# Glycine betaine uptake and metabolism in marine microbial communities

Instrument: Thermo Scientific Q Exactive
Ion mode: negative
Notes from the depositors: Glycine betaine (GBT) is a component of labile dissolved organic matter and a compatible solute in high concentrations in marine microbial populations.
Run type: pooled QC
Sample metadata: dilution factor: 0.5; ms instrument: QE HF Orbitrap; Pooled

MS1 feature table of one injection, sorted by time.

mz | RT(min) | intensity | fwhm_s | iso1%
80.0105 | 16.35 | 1.1e5 | 23 | -
76.9687 | 16.36 | 1.2e5 | 18 | -
129.0910 | 16.36 | 1.2e5 | 9 | -
105.9347 | 16.36 | 1.1e5 | 8 | -
227.9093 | 16.38 | 2.2e5 | 24 | -
256.9109 | 16.38 | 1.8e5 | 50 | -
304.9206 | 16.38 | 1.0e5 | 8 | -
60.9784 | 16.39 | 2.0e5 | 10 | -
141.0004 | 16.39 | 8.3e4 | 7 | -
117.0183 | 16.41 | 1.2e5 | 8 | -
185.0464 | 16.42 | 1.2e5 | 12 | -
191.0566 | 16.42 | 1.2e5 | 5 | -
163.0616 | 16.44 | 7.1e5 | 6 | -
191.0932 | 16.44 | 1.6e5 | 11 | -
213.0727 | 16.46 | 1.7e5 | 12 | -
61.0097 | 16.46 | 1.4e5 | 31 | -
61.0012 | 16.50 | 6.0e5 | 12 | -
66.0085 | 16.52 | 7.2e5 | 7 | -
67.0289 | 16.52 | 2.6e5 | 8 | -
138.0298 | 16.52 | 1.8e5 | 9 | -
265.9101 | 16.52 | 1.5e5 | 28 | -
105.9347 | 16.53 | 2.3e5 | 8 | -
111.0188 | 16.57 | 2.0e5 | 5 | -
190.9742 | 16.57 | 1.3e5 | 5 | -
120.0555 | 16.58 | 9.2e5 | 5 | -
171.0667 | 16.58 | 7.3e5 | 7 | -
118.0399 | 16.58 | 6.7e5 | 8 | -
130.0399 | 16.58 | 6.4e5 | 5 | -
135.0553 | 16.58 | 2.5e5 | 6 | -
158.0462 | 16.58 | 1.3e5 | 9 | -
61.0165 | 16.60 | 9.0e5 | 8 | -
90.0085 | 16.60 | 7.5e5 | 4 | -
159.0667 | 16.60 | 6.0e5 | 5 | -
94.9918 | 16.61 | 1.1e5 | 6 | -
248.9220 | 16.63 | 1.1e5 | 7 | -
61.0358 | 16.64 | 3.5e5 | 72 | -
96.9686 | 16.64 | 1.4e5 | 11 | -
157.0510 | 16.68 | 9.4e5 | 7 | -
159.0667 | 16.68 | 8.9e5 | 7 | -
61.0015 | 16.68 | 8.2e5 | 6 | -
147.0666 | 16.68 | 6.1e5 | 7 | -
162.0663 | 16.68 | 5.2e5 | 7 | -
116.0242 | 16.68 | 3.9e5 | 8 | -
190.0728 | 16.68 | 3.6e5 | 5 | -
119.0239 | 16.68 | 2.7e5 | 8 | -
185.0825 | 16.68 | 2.5e5 | 11 | -
193.0724 | 16.68 | 2.4e5 | 5 | -
204.0887 | 16.68 | 2.4e5 | 14 | -
191.0931 | 16.68 | 2.3e5 | 5 | -
213.0886 | 16.68 | 2.3e5 | 13 | -
165.0773 | 16.68 | 2.3e5 | 6 | -
108.0554 | 16.68 | 2.0e5 | 9 | -
162.0776 | 16.68 | 1.8e5 | 13 | -
112.9980 | 16.68 | 1.1e5 | 11 | -
147.0553 | 16.68 | 1.0e5 | 5 | -
216.0886 | 16.69 | 3.7e5 | 7 | -
246.9298 | 16.69 | 2.3e5 | 6 | -
151.0615 | 16.69 | 1.8e5 | 5 | -
150.0663 | 16.71 | 9.3e5 | 6 | -
124.0505 | 16.71 | 9.3e5 | 6 | -
118.0399 | 16.71 | 8.6e5 | 8 | -
93.0082 | 16.71 | 8.4e5 | 5 | -
81.0445 | 16.71 | 8.3e5 | 6 | -
110.0347 | 16.71 | 8.2e5 | 6 | -
175.0618 | 16.71 | 8.2e5 | 8 | -
111.0552 | 16.71 | 8.1e5 | 6 | -
98.0235 | 16.71 | 7.8e5 | 6 | -
121.0396 | 16.71 | 7.6e5 | 5 | -
123.0552 | 16.71 | 7.6e5 | 6 | -
97.0395 | 16.71 | 7.1e5 | 5 | -
99.0188 | 16.71 | 6.6e5 | 5 | -
161.0460 | 16.71 | 6.3e5 | 5 | -
189.0774 | 16.71 | 6.1e5 | 8 | -
138.0662 | 16.71 | 5.7e5 | 7 | -
177.0774 | 16.71 | 5.7e5 | 8 | -
67.0289 | 16.71 | 5.4e5 | 4 | -
149.0458 | 16.71 | 5.4e5 | 7 | -
76.0027 | 16.71 | 5.2e5 | 8 | -
187.0618 | 16.71 | 5.2e5 | 6 | -
173.0460 | 16.71 | 5.2e5 | 10 | -
202.0729 | 16.71 | 5.0e5 | 16 | -
125.0345 | 16.71 | 5.0e5 | 5 | -
137.0346 | 16.71 | 4.9e5 | 6 | -
133.0396 | 16.71 | 4.2e5 | 13 | -
166.0614 | 16.71 | 4.0e5 | 5 | -
158.0462 | 16.71 | 3.5e5 | 6 | -
150.0298 | 16.71 | 3.5e5 | 6 | -
96.0079 | 16.71 | 3.4e5 | 5 | -
184.0620 | 16.71 | 3.4e5 | 8 | -
113.0344 | 16.71 | 3.2e5 | 8 | -
96.0555 | 16.71 | 3.1e5 | 14 | -
135.0301 | 16.71 | 3.0e5 | 4 | -
200.0935 | 16.71 | 2.9e5 | 5 | -
117.0193 | 16.71 | 2.8e5 | 8 | -
134.0713 | 16.71 | 2.8e5 | 8 | -
135.0553 | 16.71 | 2.7e5 | 16 | -
178.0615 | 16.71 | 2.2e5 | 8 | -
94.0286 | 16.71 | 2.2e5 | 11 | -
84.0078 | 16.71 | 2.1e5 | 8 | -
100.0392 | 16.71 | 1.9e5 | 30 | -
